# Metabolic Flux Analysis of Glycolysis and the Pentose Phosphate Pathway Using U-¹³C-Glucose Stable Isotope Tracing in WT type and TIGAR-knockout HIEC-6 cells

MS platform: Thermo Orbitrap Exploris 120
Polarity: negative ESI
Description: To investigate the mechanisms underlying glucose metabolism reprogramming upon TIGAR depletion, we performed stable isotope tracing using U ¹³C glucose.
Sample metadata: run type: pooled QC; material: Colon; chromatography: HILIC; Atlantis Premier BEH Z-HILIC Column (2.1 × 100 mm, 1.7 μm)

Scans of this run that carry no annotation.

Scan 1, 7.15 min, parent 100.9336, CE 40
- dominant (above 30% of base peak): 100.9339
- minor (below 5%): 83.9310	73.0301	95.1237

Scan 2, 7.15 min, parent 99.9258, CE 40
- dominant (above 30% of base peak): 99.9259
- minor (below 5%): 79.5962

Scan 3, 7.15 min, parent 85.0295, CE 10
- dominant (above 30% of base peak): 85.0296
- intermediate (5-30%): 57.9935

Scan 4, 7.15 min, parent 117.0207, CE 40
- dominant (above 30% of base peak): 99.9259
- intermediate (5-30%): 117.0206

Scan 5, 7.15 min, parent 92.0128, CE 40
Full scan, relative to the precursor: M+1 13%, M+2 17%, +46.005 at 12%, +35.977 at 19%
- dominant (above 30% of base peak): 66.0099	65.0148
- intermediate (5-30%): 50.4251

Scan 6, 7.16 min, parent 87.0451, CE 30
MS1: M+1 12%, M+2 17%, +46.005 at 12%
- dominant (above 30% of base peak): 87.0454
- intermediate (5-30%): 62.5124	70.7222

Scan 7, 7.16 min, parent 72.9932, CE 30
- dominant (above 30% of base peak): 73.0295
- minor (below 5%): 72.9931

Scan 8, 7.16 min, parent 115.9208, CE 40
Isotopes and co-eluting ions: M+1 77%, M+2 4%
- dominant (above 30% of base peak): 115.9208	99.9258

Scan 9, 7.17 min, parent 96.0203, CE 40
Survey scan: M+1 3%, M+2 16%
- dominant (above 30% of base peak): 96.0203
- intermediate (5-30%): 78.9591
- minor (below 5%): 56.5728

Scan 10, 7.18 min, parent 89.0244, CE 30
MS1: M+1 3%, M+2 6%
- dominant (above 30% of base peak): 89.0244
- minor (below 5%): 73.1056

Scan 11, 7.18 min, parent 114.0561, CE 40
- dominant (above 30% of base peak): 97.9315	114.0563

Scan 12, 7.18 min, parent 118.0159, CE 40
- dominant (above 30% of base peak): 100.9260	118.0159
- intermediate (5-30%): 90.0098
- minor (below 5%): 74.0247
